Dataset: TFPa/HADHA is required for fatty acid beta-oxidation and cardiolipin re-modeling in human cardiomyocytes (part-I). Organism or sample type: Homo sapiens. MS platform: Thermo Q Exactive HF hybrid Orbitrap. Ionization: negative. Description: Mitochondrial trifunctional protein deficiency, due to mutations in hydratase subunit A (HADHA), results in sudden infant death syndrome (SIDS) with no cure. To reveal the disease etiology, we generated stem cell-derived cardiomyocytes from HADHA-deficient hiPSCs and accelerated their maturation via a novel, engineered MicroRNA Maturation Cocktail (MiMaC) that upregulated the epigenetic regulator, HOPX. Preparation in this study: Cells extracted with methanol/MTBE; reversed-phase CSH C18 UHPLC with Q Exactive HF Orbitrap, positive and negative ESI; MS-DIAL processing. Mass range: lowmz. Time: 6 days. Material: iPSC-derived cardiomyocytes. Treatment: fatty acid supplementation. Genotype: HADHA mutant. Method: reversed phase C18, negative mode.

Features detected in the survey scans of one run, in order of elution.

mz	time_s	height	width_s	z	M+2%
157.9697	705	1.1e5	6	-	-
212.0863	705	8.7e5	58	-	-
135.0348	705	1.7e5	18	-	-
215.8962	705	1.5e5	20	-	-
118.9683	705	2.0e5	22	-	-
892.6820	705	1.3e5	4	-	-
492.3622	706	7.1e5	29	1	-
450.3153	706	3.8e5	25	-	-
805.6252	706	1.4e5	7	-	-
116.9273	706	7.3e5	12	-	-
198.0587	706	1.7e5	12	-	-
212.9265	707	2.1e5	3	-	-
211.2279	707	1.9e5	3	-	-
391.3187	707	1.5e5	6	-	-
451.3106	707	1.1e5	3	-	-
212.0187	707	7.5e5	8	-	-
212.0153	708	6.2e5	6	-	-
214.0797	709	5.3e5	25	-	-
140.9849	710	1.4e5	4	-	-
178.9421	710	1.4e5	6	-	-
119.9458	710	6.3e5	7	-	-
493.3591	710	1.7e5	3	-	-
216.9336	711	1.8e5	5	-	-
212.0522	711	1.6e5	5	-	-
391.4289	711	1.2e5	9	-	-
211.2286	712	1.9e5	6	-	-
877.6651	713	1.1e5	4	-	-
143.1066	714	1.2e5	5	-	-
208.3504	715	1.5e5	7	-	-
114.9349	715	1.3e5	3	-	-
102.9307	715	3.1e5	16	-	-
1002.8099	715	1.4e5	12	-	-
368.2473	716	7.4e5	38	-	-
819.6408	716	3.9e5	10	-	-
705.5537	716	2.1e5	2	1	-
892.6824	716	1.6e5	7	-	-
417.2127	716	1.1e5	1	-	-
215.8996	717	1.5e5	8	-	-
130.9505	717	1.2e5	5	-	-
326.1876	718	1.5e5	5	-	-
305.0231	718	1.4e5	5	-	-
391.4340	718	1.2e5	8	-	-
820.6432	718	2.7e5	11	1	-
619.4621	719	3.1e5	20	1	-
577.4150	719	2.8e5	25	1	-
1073.8460	719	2.3e5	3	-	-
891.6803	719	2.1e5	10	-	-
212.9260	719	1.9e5	9	-	-
212.0184	719	7.5e5	25	-	-
777.5933	719	1.9e5	12	-	-
391.1464	719	1.5e5	3	-	-
240.9783	719	1.2e5	9	-	-
157.0108	719	1.2e5	8	-	-
605.4463	719	1.2e5	4	-	-
211.2293	720	1.6e5	3	-	-
405.2675	720	1.1e5	5	-	-
212.0652	720	7.5e5	30	-	-
208.3536	721	1.2e5	5	-	-
459.3272	721	1.2e5	8	-	-
212.1298	721	7.8e5	7	-	-
370.2440	721	2.8e5	46	-	-
933.7269	721	2.0e5	10	-	-
1001.8077	721	2.0e5	18	-	-
351.2519	721	1.7e5	4	-	-
941.7868	721	1.2e5	3	-	-
778.5963	721	1.2e5	5	-	-
1101.8789	721	1.2e5	3	-	-
395.2657	722	1.8e5	3	-	-
200.9968	722	1.1e5	5	-	-
481.3309	723	2.3e5	10	-	-
391.1507	723	1.3e5	6	-	-
236.0960	723	1.1e5	5	-	-
1074.8498	724	1.9e5	9	1	-
934.7293	724	1.5e5	4	-	-
445.3538	724	1.2e5	7	-	-
885.9385	724	1.2e5	5	1	-
212.9275	725	1.8e5	5	-	-
211.2265	725	1.6e5	5	-	-
212.0209	725	5.0e5	5	-	-
305.0229	725	1.3e5	6	-	-
483.3281	725	1.2e5	7	-	-
1056.8756	726	2.2e5	8	-	-
329.1912	726	1.5e5	7	-	-
913.9700	726	1.5e5	5	1	-
508.3501	726	1.4e5	2	-	-
1013.8260	727	1.4e5	5	1	-
208.3507	727	1.2e5	4	-	-
927.9861	728	1.6e5	4	1	-
214.0795	728	5.1e5	36	-	-
417.3222	728	4.0e5	46	-	-
1055.8721	728	3.0e5	6	-	-
465.3256	728	2.9e5	21	-	-
337.2362	728	2.8e5	19	-	-
363.2574	728	2.2e5	20	-	-
391.2589	728	1.8e5	5	-	-
620.4645	728	1.6e5	2	-	-
267.2330	728	1.4e5	4	-	-
403.3066	728	1.4e5	8	-	-
575.1380	728	1.4e5	5	-	-
340.2033	728	1.3e5	6	-	-
212.1323	729	7.3e5	3	-	-
116.9273	729	9.2e5	8	-	-
201.0763	729	1.4e5	3	-	-
185.1175	729	1.3e5	3	-	-
211.2301	729	1.1e5	3	-	-
365.2673	730	2.6e5	27	-	-
1057.8756	730	1.9e5	7	-	-
327.1811	730	1.6e5	4	-	-
956.0167	730	1.5e5	5	-	-
119.9458	731	7.4e5	12	-	-
394.2630	731	6.9e5	41	-	-
1115.8938	731	4.6e5	15	1	47
294.1794	731	3.2e5	36	-	-
143.0702	731	2.2e5	21	-	-
395.1922	731	2.0e5	10	-	-
339.2328	731	3.3e5	36	-	-
121.9428	731	3.0e5	48	-	-
130.9910	731	2.6e5	11	-	-
639.1265	731	1.2e5	4	-	-
170.8323	731	1.1e5	6	-	-
212.9265	731	1.8e5	3	-	-
957.0213	731	1.7e5	2	-	-
970.0330	732	2.4e5	4	1	-
299.2016	732	1.3e5	11	-	-
100.9247	732	1.2e5	4	-	-
129.9746	732	1.7e5	7	-	-
212.0590	733	3.5e5	15	-	-
157.9697	733	1.3e5	5	-	-
615.5399	733	1.1e5	5	-	-
217.1076	733	1.6e5	4	-	-
215.8971	733	1.3e5	20	-	-
208.3531	733	1.3e5	10	-	-
340.2363	733	1.1e5	7	-	-
315.1451	734	1.7e5	5	-	-
998.0630	734	1.6e5	3	1	-
212.0556	734	2.2e5	24	-	-
158.9667	734	1.2e5	7	-	-
265.1479	735	2.3e5	25	-	-
1012.0808	735	1.8e5	6	1	-
375.2025	735	1.6e5	20	-	-
111.0439	735	1.2e5	7	-	-
212.0151	736	5.2e5	3	-	-
379.1975	737	3.0e5	36	-	-
212.0933	737	2.2e5	22	-	-
212.9263	737	1.6e5	5	-	-
439.2839	737	1.5e5	5	-	-
239.1286	737	1.1e5	33	-	-
367.3581	737	1.1e5	8	-	-
312.1721	738	1.6e5	5	-	-
169.0861	738	1.3e5	6	-	-
1040.1103	738	1.3e5	4	1	-
212.1293	738	6.6e5	9	-	-
274.1814	738	1.6e5	14	-	-
255.0872	738	1.5e5	6	-	-
236.0960	738	1.1e5	11	-	-
473.2828	738	3.0e5	25	-	-
347.1711	738	2.4e5	21	-	-
381.3740	738	1.4e5	6	-	-
335.0514	738	1.3e5	3	-	-
307.1400	738	1.2e5	6	-	-
241.2170	739	5.8e5	46	-	-
150.0008	739	4.9e5	19	-	-
1083.1602	739	2.0e5	2	-	-
297.2798	739	1.9e5	22	-	-
403.1973	739	1.7e5	24	-	-
453.2341	739	1.7e5	5	-	-
1054.1259	739	1.6e5	3	1	-
275.1501	739	1.4e5	22	-	-
329.1611	739	1.3e5	3	-	-
389.2183	739	1.1e5	9	-	-
253.2172	739	1.9e5	11	-	-
437.2392	739	1.6e5	11	-	-
1082.1570	739	1.4e5	3	-	-
247.1186	739	1.4e5	6	-	-
257.2395	739	1.4e5	7	-	-
319.1761	739	1.4e5	2	-	-
195.1020	739	1.1e5	6	-	-
419.1925	739	1.1e5	17	-	-
343.1760	740	1.3e5	2	-	-
1061.9426	740	1.8e5	2	1	-
113.9969	740	1.3e5	2	-	-
435.3316	740	1.3e5	5	-	-
257.1394	741	1.7e5	16	-	-
155.0703	741	6.0e5	39	-	-
223.9843	741	4.3e5	23	-	-
199.1698	741	3.3e5	36	-	-
311.2955	741	3.1e5	33	-	-
185.0812	741	2.4e5	26	-	-
361.1870	741	2.3e5	19	-	-
201.0763	741	2.0e5	23	-	-
363.2026	741	1.8e5	14	-	-
419.2289	741	1.7e5	4	-	-
289.1292	741	1.7e5	5	-	-
137.0596	741	1.6e5	9	-	-
473.2177	741	1.5e5	14	-	-
301.1657	741	1.4e5	15	-	-
377.1819	741	1.4e5	3	-	-
389.1818	741	1.4e5	6	-	-
270.2518	741	1.4e5	4	-	-
1096.1721	741	1.4e5	3	1	-
257.1028	741	1.2e5	2	-	-
363.1660	741	1.2e5	3	-	-
183.1018	741	1.1e5	3	-	-
263.9498	742	6.6e5	31	-	-
339.2000	742	4.5e5	39	-	-
171.1017	742	3.1e5	44	-	-
307.1399	742	1.6e5	3	-	-
285.9999	742	1.4e5	2	-	-
231.0870	742	1.2e5	9	-	-
1124.2036	743	1.2e5	3	-	-
213.1855	743	1.8e5	7	-	-
211.0971	744	1.4e5	30	-	-
171.1381	744	7.6e5	35	-	-
212.0590	744	2.8e5	4	-	-
215.0917	744	2.4e5	36	-	-
303.1450	744	2.1e5	25	-	-
212.9271	744	1.4e5	4	-	-
301.2173	744	1.4e5	8	-	-
301.1293	744	1.4e5	7	-	-
201.1127	744	1.3e5	5	-	-
212.0154	745	5.1e5	5	1	-
290.9688	745	4.4e5	27	-	-
151.0390	745	3.7e5	43	-	-
123.0109	745	2.3e5	16	-	-
279.2329	745	2.1e5	28	-	-
389.2911	745	2.0e5	8	-	-
373.1867	745	2.0e5	9	-	-
447.2235	745	1.6e5	2	-	-
269.1395	745	1.4e5	9	-	-
435.3317	745	1.4e5	6	-	-
1166.2519	745	1.4e5	2	1	-
349.1867	745	1.3e5	5	-	-
232.1702	745	1.3e5	3	-	-
423.4210	745	1.2e5	7	-	-
340.2031	745	1.2e5	9	-	-
387.2026	745	1.2e5	3	-	-
511.2758	745	1.2e5	2	-	-
236.1051	745	1.2e5	8	-	-
361.1507	745	1.1e5	7	-	-
333.1555	745	3.6e5	33	-	-
317.1605	745	3.4e5	36	-	-
269.2123	745	3.0e5	33	-	-
158.9852	745	3.0e5	18	-	-
391.1977	745	2.3e5	33	-	-
329.1757	745	2.2e5	19	-	-
213.9633	745	1.8e5	12	-	-
453.2343	745	1.8e5	11	-	-
139.0753	745	1.3e5	6	-	-
173.0447	745	1.3e5	8	-	-
311.1687	745	7.4e5	42	-	-
273.1345	745	2.9e5	38	-	-
265.9470	745	2.3e5	26	-	-
297.1529	745	2.1e5	28	-	-
282.2520	745	2.1e5	37	-	-
433.2080	745	1.2e5	6	-	-
189.8608	745	1.2e5	2	-	-
233.1544	745	1.2e5	20	-	-
243.1236	746	2.2e5	32	-	-
157.0860	746	1.8e5	28	-	-
303.2331	746	1.2e5	2	-	-
186.1128	746	1.1e5	7	-	-
212.1318	746	6.9e5	18	-	-
305.1606	746	2.3e5	33	-	-
329.1520	746	1.9e5	10	-	-
335.1713	746	1.5e5	10	-	-
181.0532	746	1.2e5	7	-	-
356.1712	746	1.1e5	3	-	-
409.2911	747	3.1e5	24	-	-
227.0921	747	2.6e5	31	-	-
407.1919	747	2.1e5	16	-	-
339.3268	747	1.7e5	22	-	-
431.2286	747	1.4e5	5	-	-
213.1491	747	1.3e5	23	-	-
220.0197	747	1.1e5	5	-	-
337.2362	747	1.9e5	16	-	-
417.2130	747	1.4e5	6	-	-
229.1078	747	1.3e5	7	-	-
255.1964	748	1.2e5	18	-	-
143.1066	748	1.8e5	19	-	-
299.2591	748	1.2e5	13	-	-
212.0591	749	3.0e5	9	-	-
215.8967	749	1.2e5	9	-	-
150.0008	750	5.1e5	21	-	-
233.1028	750	1.3e5	11	-	-
113.0596	750	3.8e5	39	-	-
259.1187	750	3.3e5	36	-	-
257.9472	750	3.2e5	26	-	-
435.3414	750	2.5e5	12	-	-
435.2236	750	1.5e5	14	-	-
159.9853	750	1.2e5	2	-	-
403.2336	750	1.2e5	7	-	-
287.1501	750	1.2e5	5	-	-
227.2013	751	8.9e5	43	-	-
239.0955	751	6.8e5	34	-	-
102.9307	751	4.5e5	27	-	-
212.0557	751	2.0e5	15	-	-
291.1450	751	1.9e5	25	-	-
331.1763	751	1.9e5	14	-	-
405.2131	751	1.9e5	6	-	-
199.0970	751	1.7e5	8	-	-
212.1000	751	1.4e5	3	-	-
289.1656	751	1.3e5	3	-	-
159.0101	751	1.3e5	2	-	-
212.0155	751	5.6e5	2	-	-
212.1282	751	5.3e5	4	-	-
135.0348	751	1.5e5	3	-	-
217.0282	752	2.3e5	21	-	-
225.1128	752	1.8e5	16	-	-
115.0388	752	1.5e5	7	-	-
301.1294	752	1.5e5	2	-	-
269.2486	752	5.4e5	39	-	-
297.2435	752	3.8e5	34	1	-
258.2518	752	3.8e5	38	1	-
241.1078	752	3.6e5	36	-	-
115.0752	752	2.7e5	41	-	-
321.1554	752	2.6e5	30	-	-
245.1030	752	2.4e5	26	-	-
345.1555	752	2.3e5	14	-	-
146.9859	752	2.3e5	22	-	-
143.0703	752	2.2e5	10	-	-
352.2129	752	2.2e5	21	-	-
285.2707	752	2.0e5	32	-	-
319.1398	752	1.8e5	13	-	-
359.1712	752	1.8e5	9	-	-
331.1398	752	1.7e5	4	-	-
299.1499	752	1.7e5	10	-	-
421.2080	752	1.6e5	7	-	-
405.3040	752	1.6e5	4	-	-
449.2392	752	1.4e5	3	-	-
228.2048	752	1.4e5	9	-	-
271.1188	752	1.3e5	4	-	-
247.1185	752	1.3e5	3	-	-
290.0358	752	1.2e5	3	-	-
111.0439	752	1.1e5	5	-	-
159.1016	752	1.1e5	7	-	-
158.9664	752	1.7e5	10	-	-
365.1817	752	1.1e5	5	-	-
212.0652	753	4.9e5	9	-	-
357.1920	753	1.5e5	4	-	-
100.9516	753	1.4e5	4	-	-
161.9126	754	3.3e5	11	-	-
201.9932	754	1.9e5	9	-	-
245.9836	754	1.5e5	9	-	-
403.3066	754	1.3e5	7	-	-
116.9196	754	7.7e5	5	1	-
100.9284	754	1.6e5	4	-	-
267.2329	754	1.3e5	6	-	-
311.1352	754	1.2e5	20	-	-
238.9318	754	1.1e5	8	-	-
204.9400	754	1.1e5	9	-	-
461.3672	755	1.1e5	2	-	-
198.8637	755	1.4e5	3	-	-
100.9248	756	2.8e5	14	-	-
202.0296	756	1.9e5	6	-	-
140.9638	756	1.3e5	11	-	-
153.0910	756	1.2e5	5	-	-
116.9196	757	8.5e5	3	-	-
129.0545	758	2.4e5	34	-	-
201.9569	758	2.3e5	10	-	-
288.9952	758	5.3e5	13	-	-
185.9105	758	3.7e5	11	-	-
136.8905	758	3.6e5	5	-	-
286.0363	758	2.9e5	19	-	-
102.9366	758	2.9e5	11	-	-
465.3250	758	2.0e5	5	-	-
228.9806	758	1.8e5	6	-	-
153.8675	758	1.6e5	4	-	-
231.0871	758	1.5e5	5	-	-
388.9569	758	1.5e5	8	-	-
256.9062	758	1.5e5	2	-	-
277.1292	758	1.4e5	5	-	-
271.2279	758	1.4e5	4	-	-
118.9231	758	1.2e5	3	-	-
255.1237	759	1.1e5	4	-	-
212.0966	759	1.1e5	5	-	-
465.3300	759	1.1e5	3	-	-
340.9402	759	8.2e5	5	-	-
226.0902	759	3.4e5	34	-	-
285.9999	759	2.4e5	9	-	-
128.0341	759	2.3e5	7	-	-
274.0152	759	1.9e5	9	-	-
187.0968	759	1.9e5	22	-	-
450.3151	759	1.6e5	5	-	-
113.9250	759	1.5e5	9	-	-
242.2206	759	1.2e5	7	-	-
387.9559	760	3.9e5	11	-	-
121.0283	760	3.1e5	40	-	-
259.9007	760	3.0e5	7	-	-
201.8585	760	2.3e5	8	-	-
379.2690	760	1.9e5	3	-	-
175.0604	760	1.5e5	5	-	-
132.9223	760	1.5e5	3	-	-
208.3509	760	1.2e5	4	-	-
145.0494	760	2.6e5	7	-	-
244.9531	760	1.8e5	4	-	-
174.9695	760	1.3e5	4	-	-
165.0183	760	1.3e5	3	-	-
216.9335	761	7.3e5	7	-	-
174.9332	761	3.2e5	6	-	-
197.0480	761	2.9e5	38	-	-
